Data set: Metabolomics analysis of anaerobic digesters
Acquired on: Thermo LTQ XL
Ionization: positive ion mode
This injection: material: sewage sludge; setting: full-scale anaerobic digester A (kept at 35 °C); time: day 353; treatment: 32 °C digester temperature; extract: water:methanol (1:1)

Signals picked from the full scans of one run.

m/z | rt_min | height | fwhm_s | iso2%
300.946 | 11.81 | 7.8e4 | 24 | -
308.103 | 11.81 | 4.3e4 | 20 | -
321.046 | 11.81 | 1.7e4 | 8 | -
453.136 | 11.81 | 1.6e4 | 11 | -
78.955 | 11.81 | 1.3e4 | 17 | -
609.175 | 11.83 | 6.9e4 | 22 | -
594.204 | 11.83 | 5.2e4 | 10 | -
239.043 | 11.83 | 4.5e4 | 11 | -
64.017 | 11.83 | 4.0e4 | 10 | -
595.197 | 11.83 | 2.6e4 | 25 | -
144.927 | 11.83 | 1.6e4 | 52 | -
348.049 | 11.83 | 1.5e4 | 14 | -
73.707 | 11.83 | 1.2e4 | 21 | -
308.105 | 11.86 | 2.5e4 | 9 | -
375.250 | 11.86 | 2.1e4 | 15 | -
222.152 | 11.86 | 1.4e4 | 12 | -
331.080 | 11.87 | 4.0e4 | 10 | -
64.023 | 11.87 | 1.8e4 | 11 | -
611.171 | 11.87 | 1.5e4 | 26 | -
158.012 | 11.87 | 1.4e4 | 5 | -
324.062 | 11.87 | 1.4e4 | 12 | -
326.067 | 11.89 | 8.5e4 | 9 | -
388.036 | 11.89 | 1.4e4 | 13 | -
114.091 | 11.89 | 1.3e4 | 13 | -
407.076 | 11.89 | 1.0e4 | 7 | -
101.071 | 11.90 | 2.3e4 | 23 | -
443.627 | 11.90 | 1.7e4 | 4 | -
451.647 | 11.91 | 1.5e4 | 14 | -
218.943 | 11.93 | 1.0e5 | 54 | -
347.032 | 11.93 | 1.4e4 | 16 | -
391.284 | 11.93 | 1.0e4 | 5 | -
122.945 | 11.94 | 1.5e4 | 12 | -
320.094 | 11.96 | 2.3e4 | 52 | -
76.075 | 11.96 | 1.8e4 | 15 | -
242.961 | 11.97 | 1.8e4 | 18 | -
268.103 | 12.00 | 2.9e4 | 33 | -
246.950 | 12.00 | 1.6e4 | 7 | -
413.084 | 12.00 | 1.5e4 | 4 | -
442.961 | 12.00 | 1.2e4 | 11 | -
136.940 | 12.02 | 3.6e5 | 47 | -
368.051 | 12.02 | 1.5e4 | 37 | -
118.086 | 12.02 | 9.6e3 | 10 | -
122.964 | 12.03 | 6.7e4 | 24 | -
180.987 | 12.03 | 6.0e4 | 11 | -
268.097 | 12.03 | 5.2e4 | 8 | -
286.122 | 12.03 | 2.9e4 | 10 | -
331.081 | 12.03 | 2.9e4 | 19 | -
186.999 | 12.03 | 2.2e4 | 7 | -
112.895 | 12.03 | 2.1e4 | 16 | -
77.071 | 12.03 | 1.4e4 | 13 | -
277.061 | 12.03 | 9.9e3 | 16 | -
123.091 | 12.05 | 4.8e4 | 27 | -
186.991 | 12.05 | 2.2e4 | 11 | -
508.990 | 12.05 | 1.1e4 | 11 | -
164.113 | 12.06 | 1.6e4 | 10 | -
96.921 | 12.08 | 4.8e4 | 31 | -
165.109 | 12.09 | 4.6e4 | 19 | -
138.938 | 12.09 | 3.3e4 | 52 | -
265.111 | 12.09 | 2.6e4 | 16 | -
98.918 | 12.09 | 1.9e4 | 28 | -
276.902 | 12.09 | 1.0e4 | 7 | -
242.961 | 12.11 | 1.4e4 | 24 | -
366.054 | 12.12 | 3.6e4 | 71 | -
80.993 | 12.12 | 1.7e4 | 15 | -
310.102 | 12.12 | 1.1e4 | 6 | -
178.924 | 12.14 | 1.0e4 | 32 | -
286.123 | 12.15 | 2.7e4 | 5 | -
82.944 | 12.15 | 2.2e4 | 26 | -
286.120 | 12.16 | 3.8e4 | 36 | -
308.088 | 12.16 | 2.7e4 | 19 | -
308.104 | 12.16 | 2.6e4 | 11 | -
243.287 | 12.16 | 9.7e3 | 5 | -
114.091 | 12.16 | 9.6e3 | 10 | -
76.503 | 12.16 | 9.6e3 | 30 | -
326.067 | 12.18 | 5.4e4 | 21 | -
286.121 | 12.18 | 3.6e4 | 4 | -
96.921 | 12.18 | 3.1e4 | 5 | -
324.077 | 12.18 | 1.4e4 | 10 | -
246.950 | 12.19 | 7.8e3 | 5 | -
120.964 | 12.21 | 2.1e4 | 14 | -
164.106 | 12.21 | 2.1e4 | 14 | -
324.060 | 12.21 | 1.0e4 | 6 | -
81.987 | 12.24 | 5.0e4 | 11 | -
288.117 | 12.24 | 3.2e4 | 10 | -
360.958 | 12.24 | 3.0e4 | 33 | -
345.170 | 12.24 | 1.4e4 | 6 | -
325.072 | 12.25 | 7.2e4 | 7 | -
286.107 | 12.25 | 3.3e4 | 19 | -
610.178 | 12.25 | 1.1e4 | 5 | -
464.306 | 12.27 | 1.1e4 | 26 | -
508.332 | 12.28 | 1.1e4 | 9 | -
285.974 | 12.30 | 1.6e4 | 12 | -
459.137 | 12.30 | 1.3e4 | 11 | -
78.955 | 12.31 | 1.2e4 | 20 | -
74.096 | 12.33 | 7.9e4 | 24 | -
165.109 | 12.33 | 5.0e4 | 8 | -
268.097 | 12.33 | 3.5e4 | 17 | -
218.034 | 12.33 | 1.7e4 | 6 | -
114.091 | 12.33 | 1.3e4 | 10 | -
331.076 | 12.34 | 1.2e4 | 5 | -
268.103 | 12.36 | 2.9e4 | 65 | -
697.523 | 12.36 | 2.7e4 | 10 | -
719.504 | 12.36 | 1.7e4 | 9 | -
386.072 | 12.37 | 2.1e4 | 34 | -
90.091 | 12.37 | 8.3e3 | 7 | -
459.633 | 12.39 | 1.4e4 | 24 | -
165.109 | 12.40 | 6.6e4 | 4 | -
451.149 | 12.40 | 2.5e4 | 11 | -
325.073 | 12.41 | 7.7e4 | 11 | -
594.204 | 12.41 | 3.6e4 | 32 | -
286.102 | 12.41 | 1.7e4 | 11 | -
65.012 | 12.41 | 1.3e4 | 37 | -
593.703 | 12.41 | 1.3e4 | 27 | -
458.347 | 12.41 | 1.2e4 | 17 | -
151.096 | 12.41 | 9.8e3 | 4 | -
308.089 | 12.43 | 2.7e4 | 12 | -
324.062 | 12.43 | 1.9e4 | 8 | -
217.104 | 12.43 | 9.5e3 | 11 | -
288.109 | 12.44 | 1.6e5 | 108 | -
180.978 | 12.44 | 1.1e5 | 54 | -
88.075 | 12.44 | 7.8e4 | 58 | -
426.986 | 12.44 | 1.3e4 | 10 | -
611.172 | 12.44 | 1.2e4 | 17 | -
420.279 | 12.44 | 1.2e4 | 30 | -
59.061 | 12.44 | 8.9e3 | 7 | -
594.200 | 12.46 | 2.2e4 | 11 | -
346.163 | 12.46 | 1.2e4 | 13 | -
142.938 | 12.46 | 9.4e3 | 14 | -
81.987 | 12.47 | 6.3e4 | 27 | -
96.922 | 12.47 | 5.9e4 | 11 | -
268.097 | 12.47 | 5.0e4 | 7 | -
610.177 | 12.47 | 1.1e4 | 11 | -
450.648 | 12.49 | 6.1e4 | 42 | -
164.106 | 12.49 | 2.4e4 | 16 | -
324.076 | 12.49 | 1.7e4 | 32 | -
104.995 | 12.49 | 1.5e4 | 16 | -
82.945 | 12.49 | 1.4e4 | 19 | -
78.955 | 12.49 | 1.3e4 | 9 | -
104.997 | 12.49 | 1.0e4 | 8 | -
106.971 | 12.49 | 1.0e4 | 12 | -
326.067 | 12.50 | 7.3e4 | 21 | -
601.189 | 12.50 | 1.3e4 | 24 | -
164.103 | 12.50 | 1.2e4 | 24 | -
83.060 | 12.50 | 9.1e3 | 11 | -
270.094 | 12.50 | 7.7e3 | 11 | -
325.073 | 12.52 | 1.0e5 | 42 | -
451.646 | 12.52 | 1.9e4 | 44 | -
473.338 | 12.52 | 1.9e4 | 11 | -
260.044 | 12.52 | 1.3e4 | 12 | -
122.945 | 12.52 | 1.0e4 | 20 | -
261.130 | 12.52 | 9.9e3 | 7 | -
178.125 | 12.53 | 4.0e4 | 43 | -
82.026 | 12.53 | 3.1e4 | 12 | -
286.098 | 12.53 | 1.5e4 | 50 | -
391.284 | 12.53 | 1.4e4 | 8 | -
131.162 | 12.53 | 9.2e3 | 11 | -
484.330 | 12.53 | 8.4e3 | 7 | -
165.109 | 12.56 | 5.9e4 | 10 | -
451.152 | 12.56 | 2.7e4 | 4 | -
289.112 | 12.56 | 1.6e4 | 74 | -
384.025 | 12.56 | 1.3e4 | 27 | -
602.188 | 12.56 | 1.1e4 | 6 | -
192.141 | 12.58 | 8.8e4 | 59 | -
402.046 | 12.58 | 1.5e4 | 61 | -
428.055 | 12.58 | 1.0e4 | 9 | -
344.166 | 12.59 | 2.4e5 | 43 | -
212.086 | 12.59 | 3.8e4 | 36 | -
473.841 | 12.59 | 9.6e3 | 12 | -
308.103 | 12.61 | 2.8e4 | 28 | -
288.117 | 12.62 | 2.4e4 | 22 | -
77.071 | 12.62 | 1.7e4 | 6 | -
158.912 | 12.62 | 1.2e4 | 21 | -
386.073 | 12.64 | 2.8e4 | 12 | -
286.129 | 12.64 | 1.1e4 | 8 | -
345.170 | 12.65 | 2.8e4 | 47 | -
601.690 | 12.65 | 1.6e4 | 5 | -
219.097 | 12.65 | 1.0e4 | 14 | -
151.096 | 12.67 | 1.1e4 | 24 | -
142.938 | 12.67 | 8.1e3 | 10 | -
324.059 | 12.68 | 9.9e3 | 9 | -
104.106 | 12.70 | 3.4e4 | 33 | -
459.136 | 12.70 | 1.4e4 | 27 | -
117.113 | 12.70 | 1.4e4 | 11 | -
268.099 | 12.71 | 3.2e4 | 8 | -
164.106 | 12.71 | 2.9e4 | 9 | -
286.122 | 12.73 | 2.4e4 | 22 | -
146.093 | 12.73 | 1.4e4 | 42 | -
80.947 | 12.74 | 3.6e4 | 12 | -
101.070 | 12.74 | 3.2e4 | 21 | -
64.023 | 12.74 | 1.0e4 | 7 | -
164.099 | 12.74 | 1.0e4 | 7 | -
150.094 | 12.74 | 8.9e3 | 5 | -
64.008 | 12.74 | 8.7e3 | 20 | -
217.104 | 12.75 | 1.2e4 | 82 | -
98.918 | 12.77 | 1.8e4 | 11 | -
64.017 | 12.77 | 1.3e4 | 8 | -
121.974 | 12.77 | 1.2e4 | 18 | -
165.109 | 12.78 | 9.9e4 | 16 | -
326.067 | 12.78 | 6.3e4 | 27 | -
170.128 | 12.78 | 3.5e4 | 37 | -
288.202 | 12.78 | 2.3e4 | 12 | -
83.060 | 12.78 | 9.6e3 | 26 | -
308.101 | 12.80 | 2.8e4 | 12 | -
66.149 | 12.80 | 1.3e4 | 222 | -
78.955 | 12.80 | 9.5e3 | 6 | -
82.945 | 12.80 | 8.9e3 | 15 | -
240.015 | 12.81 | 9.6e3 | 12 | -
131.162 | 12.81 | 8.6e3 | 7 | -
193.143 | 12.83 | 9.5e3 | 15 | -
286.108 | 12.84 | 3.7e4 | 22 | -
458.635 | 12.84 | 3.3e4 | 36 | -
80.947 | 12.84 | 2.9e4 | 18 | -
346.163 | 12.84 | 1.8e4 | 13 | -
567.328 | 12.84 | 1.0e4 | 8 | -
286.120 | 12.86 | 3.6e4 | 52 | -
82.026 | 12.86 | 2.3e4 | 12 | -
176.139 | 12.86 | 2.0e4 | 13 | -
214.083 | 12.86 | 1.8e4 | 20 | -
60.045 | 12.86 | 1.0e4 | 12 | -
508.331 | 12.86 | 1.0e4 | 15 | -
306.263 | 12.87 | 8.9e3 | 10 | -
194.649 | 12.87 | 8.9e3 | 18 | -
104.107 | 12.90 | 2.3e4 | 4 | -
239.106 | 12.92 | 2.8e4 | 10 | -
243.287 | 12.92 | 1.4e4 | 26 | -
117.113 | 12.93 | 1.1e4 | 8 | -
165.109 | 12.95 | 1.3e5 | 13 | -
130.158 | 12.95 | 1.1e5 | 77 | -
74.096 | 12.95 | 9.3e4 | 32 | -
364.091 | 12.95 | 3.5e4 | 67 | -
204.141 | 12.95 | 3.1e4 | 8 | -
308.104 | 12.95 | 1.7e4 | 19 | -
464.305 | 12.95 | 1.4e4 | 24 | -
193.144 | 12.95 | 9.9e3 | 4 | -
162.950 | 12.95 | 9.1e3 | 7 | -
305.157 | 12.95 | 8.2e3 | 9 | -
370.295 | 12.96 | 9.6e3 | 20 | -
287.116 | 12.98 | 2.7e5 | 42 | -
382.028 | 12.98 | 2.0e4 | 63 | -
311.095 | 12.99 | 1.6e4 | 27 | -
286.127 | 12.99 | 1.1e4 | 21 | -
419.276 | 13.01 | 4.5e4 | 85 | -
179.035 | 13.01 | 1.0e4 | 6 | -
199.180 | 13.02 | 1.0e4 | 23 | -
391.224 | 13.02 | 8.2e3 | 15 | -
121.974 | 13.02 | 8.0e3 | 13 | -
286.108 | 13.04 | 4.2e4 | 10 | -
463.302 | 13.04 | 3.9e4 | 83 | -
449.216 | 13.04 | 3.2e4 | 58 | -
288.117 | 13.04 | 2.3e4 | 42 | -
146.094 | 13.04 | 1.3e4 | 14 | -
294.929 | 13.04 | 1.2e4 | 6 | -
81.987 | 13.05 | 5.7e4 | 15 | -
325.049 | 13.05 | 1.2e4 | 4 | -
284.084 | 13.05 | 7.7e3 | 8 | -
104.107 | 13.08 | 2.6e4 | 7 | -
324.061 | 13.08 | 1.2e4 | 7 | -
101.070 | 13.09 | 3.1e4 | 39 | -
286.101 | 13.11 | 1.4e4 | 11 | -
286.098 | 13.11 | 1.2e4 | 16 | -
88.075 | 13.14 | 1.2e5 | 66 | -
82.026 | 13.17 | 1.8e4 | 11 | -
114.892 | 13.17 | 9.8e3 | 7 | -
243.287 | 13.17 | 7.9e3 | 13 | -
286.108 | 13.18 | 4.1e4 | 10 | -
79.990 | 13.18 | 1.6e4 | 12 | -
64.016 | 13.20 | 3.5e4 | 6 | -
222.152 | 13.20 | 1.6e4 | 12 | -
80.948 | 13.20 | 1.5e4 | 26 | -
179.035 | 13.20 | 7.9e3 | 7 | -
81.987 | 13.21 | 3.5e4 | 4 | -
406.072 | 13.21 | 1.5e4 | 14 | -
131.162 | 13.21 | 9.9e3 | 18 | -
118.085 | 13.23 | 3.1e4 | 8 | -
325.050 | 13.24 | 8.9e3 | 7 | -
114.091 | 13.26 | 1.7e4 | 28 | -
502.373 | 13.26 | 9.4e3 | 28 | -
123.091 | 13.27 | 2.9e5 | 23 | -
180.987 | 13.27 | 1.8e4 | 18 | -
112.895 | 13.27 | 1.7e4 | 13 | -
308.089 | 13.27 | 1.5e4 | 12 | -
609.175 | 13.27 | 1.3e4 | 13 | -
286.100 | 13.27 | 1.2e4 | 7 | -
207.158 | 13.27 | 8.1e3 | 17 | -
178.125 | 13.29 | 5.7e4 | 79 | -
326.067 | 13.29 | 4.4e4 | 20 | -
81.987 | 13.29 | 3.8e4 | 4 | -
82.026 | 13.29 | 2.4e4 | 19 | -
366.054 | 13.29 | 1.0e4 | 7 | -
406.202 | 13.29 | 8.3e3 | 6 | -
164.107 | 13.30 | 9.2e4 | 3 | -
507.327 | 13.30 | 2.9e4 | 41 | -
242.087 | 13.30 | 2.3e4 | 17 | -
200.017 | 13.30 | 1.6e4 | 16 | -
274.273 | 13.30 | 1.2e4 | 10 | -
261.130 | 13.30 | 1.0e4 | 9 | -
130.058 | 13.30 | 9.7e3 | 12 | -
192.141 | 13.32 | 1.1e5 | 88 | -
451.150 | 13.32 | 1.5e4 | 8 | -
391.284 | 13.32 | 1.2e4 | 83 | -
551.353 | 13.32 | 1.1e4 | 11 | -
163.132 | 13.32 | 1.1e4 | 19 | -
420.279 | 13.33 | 1.6e4 | 10 | -
98.918 | 13.33 | 1.3e4 | 34 | -
268.098 | 13.35 | 3.4e4 | 14 | -
284.084 | 13.38 | 1.5e4 | 37 | -
198.950 | 13.38 | 8.0e3 | 6 | -
104.107 | 13.39 | 2.1e4 | 14 | -
455.347 | 13.39 | 1.2e4 | 16 | -
370.295 | 13.39 | 1.1e4 | 18 | -
138.938 | 13.41 | 2.0e4 | 43 | -
165.109 | 13.42 | 2.2e5 | 22 | -
96.921 | 13.42 | 2.5e4 | 12 | -
74.096 | 13.45 | 1.2e5 | 47 | -
286.124 | 13.45 | 1.0e4 | 10 | -
239.106 | 13.46 | 1.7e4 | 40 | -
104.107 | 13.46 | 1.6e4 | 29 | -
273.167 | 13.46 | 7.7e3 | 10 | -
165.109 | 13.48 | 2.3e5 | 6 | 6
98.974 | 13.48 | 1.9e4 | 11 | -
324.061 | 13.48 | 9.7e3 | 5 | -
308.101 | 13.48 | 9.5e3 | 8 | -
158.996 | 13.49 | 2.3e5 | 4 | -
131.117 | 13.51 | 6.7e4 | 14 | -
98.975 | 13.51 | 3.3e4 | 12 | -
496.955 | 13.52 | 1.7e4 | 37 | -
158.983 | 13.52 | 1.4e4 | 36 | -
165.050 | 13.52 | 1.2e4 | 12 | -
384.081 | 13.54 | 4.2e4 | 27 | -
202.019 | 13.54 | 1.2e4 | 6 | -
339.971 | 13.54 | 1.2e4 | 11 | -
196.955 | 13.54 | 8.2e3 | 7 | -
158.996 | 13.55 | 3.6e5 | 4 | -
218.033 | 13.55 | 3.3e5 | 28 | -
158.012 | 13.55 | 1.7e5 | 18 | -
240.999 | 13.55 | 1.5e5 | 53 | -
222.005 | 13.55 | 1.0e5 | 54 | -
262.981 | 13.55 | 1.0e5 | 182 | -
278.955 | 13.55 | 8.6e4 | 60 | -
81.987 | 13.55 | 6.0e4 | 17 | -
298.994 | 13.55 | 1.5e4 | 11 | -
81.520 | 13.55 | 9.8e3 | 13 | -
143.994 | 13.55 | 9.7e3 | 6 | -
508.332 | 13.55 | 8.3e3 | 14 | -
131.162 | 13.55 | 8.1e3 | 6 | -
101.070 | 13.57 | 3.4e4 | 13 | -
207.159 | 13.57 | 1.2e4 | 20 | -
243.287 | 13.57 | 9.7e3 | 17 | -
200.032 | 13.58 | 1.2e4 | 9 | -
80.948 | 13.58 | 1.1e4 | 11 | -
183.061 | 13.58 | 1.0e4 | 8 | -
164.106 | 13.60 | 7.7e4 | 13 | -
200.017 | 13.60 | 2.5e4 | 18 | -
436.944 | 13.60 | 1.9e4 | 33 | -
464.306 | 13.60 | 1.6e4 | 16 | -
139.988 | 13.60 | 9.4e3 | 10 | -
164.103 | 13.61 | 2.4e4 | 9 | -
197.960 | 13.61 | 1.1e4 | 14 | -
200.018 | 13.63 | 3.6e4 | 20 | -
146.094 | 13.63 | 2.0e4 | 14 | -
158.986 | 13.63 | 1.5e4 | 12 | -
199.180 | 13.63 | 1.1e4 | 21 | -
200.019 | 13.66 | 2.4e4 | 4 | -
414.321 | 13.66 | 2.2e4 | 5 | -
274.187 | 13.66 | 1.3e4 | 5 | -
61.047 | 13.66 | 1.2e4 | 18 | -
158.996 | 13.67 | 4.2e5 | 18 | -
146.099 | 13.67 | 1.1e4 | 40 | -
260.196 | 13.69 | 2.0e4 | 21 | -
200.013 | 13.69 | 1.4e4 | 28 | -
164.122 | 13.69 | 1.1e4 | 13 | -
213.934 | 13.69 | 1.0e4 | 6 | -
185.021 | 13.69 | 1.0e4 | 12 | -
98.975 | 13.70 | 4.4e4 | 6 | -
420.970 | 13.70 | 2.3e4 | 30 | -
124.087 | 13.70 | 9.1e3 | 8 | -
455.346 | 13.70 | 9.0e3 | 4 | -
146.018 | 13.70 | 8.4e3 | 7 | -
165.109 | 13.72 | 2.6e5 | 13 | -
326.066 | 13.72 | 3.2e4 | 4 | -
158.984 | 13.72 | 2.2e4 | 13 | -
200.027 | 13.73 | 4.3e4 | 20 | -
325.072 | 13.73 | 3.1e4 | 4 | -
139.989 | 13.73 | 1.2e4 | 28 | -
88.075 | 13.75 | 1.1e5 | 10 | -
398.988 | 13.75 | 8.8e3 | 20 | -
150.094 | 13.76 | 1.6e4 | 25 | -
104.107 | 13.78 | 1.8e4 | 43 | -
325.073 | 13.79 | 3.0e4 | 22 | -
286.108 | 13.79 | 2.1e4 | 11 | -
164.113 | 13.81 | 1.1e5 | 10 | -
240.015 | 13.81 | 3.1e4 | 51 | -
200.019 | 13.81 | 2.9e4 | 16 | -
286.120 | 13.81 | 2.3e4 | 21 | -
256.949 | 13.81 | 1.4e4 | 13 | -
274.274 | 13.81 | 1.4e4 | 21 | -
181.981 | 13.81 | 1.3e4 | 35 | -
60.045 | 13.81 | 1.2e4 | 6 | -
193.142 | 13.81 | 1.1e4 | 11 | -
593.202 | 13.81 | 1.1e4 | 12 | -
